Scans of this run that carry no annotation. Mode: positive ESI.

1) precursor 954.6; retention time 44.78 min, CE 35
> 361.0:199
> 431.0:999
> 448.1:250
> 490.1:602
> 559.2:954
> 595.4:335
> 914.4:418
> 926.7:317

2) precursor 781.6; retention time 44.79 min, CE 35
> 255.3:262
> 443.3:268
> 451.1:95
> 481.7:68
> 500.3:730
> 501.7:405
> 502.4:999
> 503.7:230
> 518.2:951
> 519.2:214
> 520.1:395
> 521.1:373
> 598.4:182
> 624.3:129
> 653.2:290
> 725.6:178
> 754.2:783
> 759.5:110

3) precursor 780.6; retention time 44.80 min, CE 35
> 223.2:186
> 478.3:246
> 485.6:65
> 500.4:999
> 502.1:367
> 502.8:210
> 505.3:133
> 510.2:79
> 518.3:229
> 520.2:835
> 531.7:290
> 549.3:144
> 597.5:168
> 603.4:83
> 618.9:93
> 638.6:93
> 640.9:258
> 651.3:152
> 652.7:167
> 697.2:49
> 726.5:67

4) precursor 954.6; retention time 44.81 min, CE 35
> 641.3:230
> 679.5:449
> 743.2:999
> 886.5:399
> 940.5:752

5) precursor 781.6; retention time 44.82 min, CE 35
> 313.1:86
> 349.8:67
> 431.2:59
> 442.3:278
> 458.4:79
> 500.3:260
> 501.1:215
> 502.4:701
> 503.4:360
> 504.2:41
> 518.3:999
> 520.5:977
> 521.5:595
> 572.6:193
> 597.6:75
> 598.4:47
> 649.4:52
> 651.9:335
> 671.3:165
> 697.3:109
> 709.5:85
> 723.6:117
> 727.6:64
> 752.3:171
> 763.3:162
> 764.3:322

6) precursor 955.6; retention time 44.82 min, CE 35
> 441.9:663
> 529.4:501
> 588.5:910
> 604.6:150
> 629.5:655
> 766.2:945
> 794.6:203
> 849.5:999
> 885.2:702
> 923.7:871
> 937.6:695

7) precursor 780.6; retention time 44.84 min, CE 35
> 315.5:253
> 500.2:226
> 502.5:999
> 518.2:725
> 520.3:841
> 556.1:306
> 577.4:105
> 597.1:155
> 652.2:315
> 763.7:360

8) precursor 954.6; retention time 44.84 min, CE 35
> 355.6:546
> 613.6:290
> 695.0:380
> 837.7:999
> 841.5:195
> 918.5:379

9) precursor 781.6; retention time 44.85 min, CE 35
> 364.4:49
> 444.4:47
> 455.2:109
> 500.3:999
> 501.2:215
> 502.4:665
> 503.7:183
> 518.2:583
> 520.2:374
> 521.2:80
> 524.5:75
> 551.2:138
> 567.4:116
> 573.0:101
> 598.8:63
> 605.5:49
> 609.5:59
> 624.7:46
> 652.2:136
> 697.4:99
> 714.2:90
> 750.6:92
> 760.5:92
> 762.9:69
> 764.0:50

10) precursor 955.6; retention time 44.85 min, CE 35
> 375.2:740
> 505.3:767
> 578.5:825
> 653.4:999
> 743.5:460
> 936.8:971

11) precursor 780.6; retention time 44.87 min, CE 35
> 243.0:226
> 282.0:62
> 343.4:88
> 355.0:116
> 363.3:529
> 419.3:69
> 424.4:221
> 436.6:488
> 441.3:445
> 443.6:58
> 445.6:87
> 478.4:138
> 500.1:178
> 500.7:295
> 502.4:999
> 504.5:73
> 506.3:120
> 518.3:279
> 520.5:429
> 527.3:189
> 606.5:47
> 652.8:446
> 668.6:105
> 697.1:171
> 761.6:48

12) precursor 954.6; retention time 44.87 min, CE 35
> 359.2:220
> 525.5:190
> 687.5:999
> 782.7:765
> 833.3:308
> 910.3:699
> 936.3:121

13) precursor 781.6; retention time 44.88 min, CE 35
> 397.2:93
> 443.8:67
> 478.2:100
> 496.6:87
> 500.3:999
> 501.6:61
> 502.4:620
> 503.4:287
> 504.5:58
> 510.9:145
> 518.5:337
> 520.2:568
> 521.2:170
> 533.6:85
> 590.0:93
> 597.2:361
> 634.0:81
> 639.4:333
> 650.3:72
> 652.5:155
> 664.3:94
> 667.5:67
> 698.5:110
> 703.7:101
> 722.5:75

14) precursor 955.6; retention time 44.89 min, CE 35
> 394.3:333
> 619.2:376
> 681.6:999
> 823.8:173

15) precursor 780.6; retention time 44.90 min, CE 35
> 479.2:210
> 485.4:57
> 488.2:152
> 500.4:999
> 502.2:377
> 504.3:143
> 505.5:137
> 518.0:305
> 518.6:342
> 520.5:660
> 553.2:141
> 585.3:53
> 597.5:158
> 634.4:59
> 638.4:279
> 652.1:71
> 680.4:65
> 697.5:73
> 736.3:87
> 744.9:200
> 763.3:120

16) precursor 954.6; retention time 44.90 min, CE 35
> 395.2:735
> 439.2:215
> 613.4:999
> 621.2:325
> 660.1:768
> 672.5:689
> 756.6:253
> 846.1:771
> 854.5:351

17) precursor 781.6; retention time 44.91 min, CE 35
> 396.0:56
> 443.2:73
> 451.3:159
> 500.5:999
> 501.3:202
> 502.4:775
> 503.5:60
> 504.4:158
> 505.1:116
> 518.4:533
> 520.1:911
> 521.1:464
> 570.4:164
> 597.3:298
> 598.2:85
> 600.1:63
> 607.5:52
> 621.1:71
> 640.7:85
> 651.4:79
> 652.7:341
> 679.5:160
> 699.6:74
> 721.4:67
> 722.2:49
> 735.4:97
> 772.7:43

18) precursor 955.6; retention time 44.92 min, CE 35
> 344.1:168
> 496.6:234
> 568.2:892
> 578.2:303
> 630.3:999
> 681.2:477
> 787.5:480

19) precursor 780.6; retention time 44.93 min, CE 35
> 441.2:105
> 478.5:701
> 479.2:44
> 500.4:999
> 502.4:383
> 504.3:76
> 518.3:190
> 520.3:376
> 523.1:454
> 572.3:44
> 583.5:117
> 651.2:146
> 744.5:70

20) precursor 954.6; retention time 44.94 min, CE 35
> 335.4:403
> 781.6:409
> 816.1:640
> 858.5:220
> 895.6:365
> 914.1:999

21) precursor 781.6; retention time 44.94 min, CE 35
> 349.2:192
> 441.3:65
> 458.4:80
> 500.3:686
> 501.3:197
> 502.3:999
> 503.1:405
> 504.0:40
> 518.2:367
> 519.5:205
> 520.4:704
> 521.2:298
> 572.4:48
> 583.2:45
> 597.6:298
> 652.9:278
> 722.4:271
> 753.2:68
> 762.0:40
> 763.6:101

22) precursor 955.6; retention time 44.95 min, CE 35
> 321.5:793
> 580.4:518
> 676.9:576
> 908.1:881
> 937.2:999

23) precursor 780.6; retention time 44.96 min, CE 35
> 353.4:96
> 361.5:118
> 419.5:43
> 424.1:136
> 443.3:48
> 445.3:116
> 450.3:101
> 500.4:449
> 502.3:999
> 504.3:148
> 518.3:389
> 520.3:497
> 597.5:340
> 669.9:99
> 682.0:377
> 744.4:96
> 762.4:48
> 764.1:131

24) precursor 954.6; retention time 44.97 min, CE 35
> 613.4:618
> 806.4:999
> 936.9:235

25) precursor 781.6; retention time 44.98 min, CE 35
> 441.3:175
> 443.1:324
> 478.2:331
> 500.4:999
> 501.6:824
> 502.5:402
> 503.3:625
> 505.4:68
> 518.3:356
> 519.4:239
> 520.4:891
> 521.1:326
> 582.6:179
> 597.8:187
> 652.5:889
> 727.9:130
> 761.7:62
> 763.5:530
> 771.0:526

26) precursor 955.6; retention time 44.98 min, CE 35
> 637.8:348
> 650.3:750
> 786.3:455
> 881.7:134
> 935.2:999

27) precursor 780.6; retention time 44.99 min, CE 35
> 282.3:102
> 285.2:66
> 392.8:240
> 442.9:71
> 500.4:229
> 502.0:423
> 502.6:192
> 520.4:999
> 577.9:153
> 618.1:163
> 630.5:443
> 639.0:401
> 697.4:102
> 743.8:71
> 744.7:112
> 763.7:92

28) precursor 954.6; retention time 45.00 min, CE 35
> 443.4:563
> 479.3:999
> 766.5:122

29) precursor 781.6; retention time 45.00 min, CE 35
> 263.1:198
> 315.3:79
> 343.3:127
> 500.4:615
> 501.4:297
> 502.4:999
> 503.3:388
> 504.3:217
> 518.3:749
> 519.4:199
> 520.3:63
> 521.2:557
> 559.4:559
> 598.1:245
> 639.3:224
> 652.5:137
> 693.1:55
> 707.7:220
> 719.0:102
> 726.3:98
> 751.3:60
> 755.0:59
> 764.8:150

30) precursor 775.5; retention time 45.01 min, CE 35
> 243.4:50
> 277.1:112
> 306.4:58
> 311.1:54
> 339.5:113
> 359.2:63
> 405.3:99
> 432.8:130
> 444.0:119
> 445.2:63
> 461.0:56
> 461.7:51
> 479.3:214
> 489.4:66
> 501.4:142
> 507.1:71
> 531.2:267
> 557.6:133
> 612.0:139
> 613.0:96
> 613.6:999
> 616.4:89
> 631.2:240
> 643.7:60
> 661.2:155
> 683.4:85
> 685.2:50
> 697.3:59
> 701.7:107
> 703.1:59
> 703.8:99
> 715.6:98
> 721.4:327
> 739.5:131
> 752.4:271
> 757.3:863

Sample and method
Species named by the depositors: Spinacia oleracea
MS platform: LTQ-FT (Thermo Fisher Scientific)
This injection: organism: Spinacia oleracea; cultivar: Nihon; tissue: leaf
Title: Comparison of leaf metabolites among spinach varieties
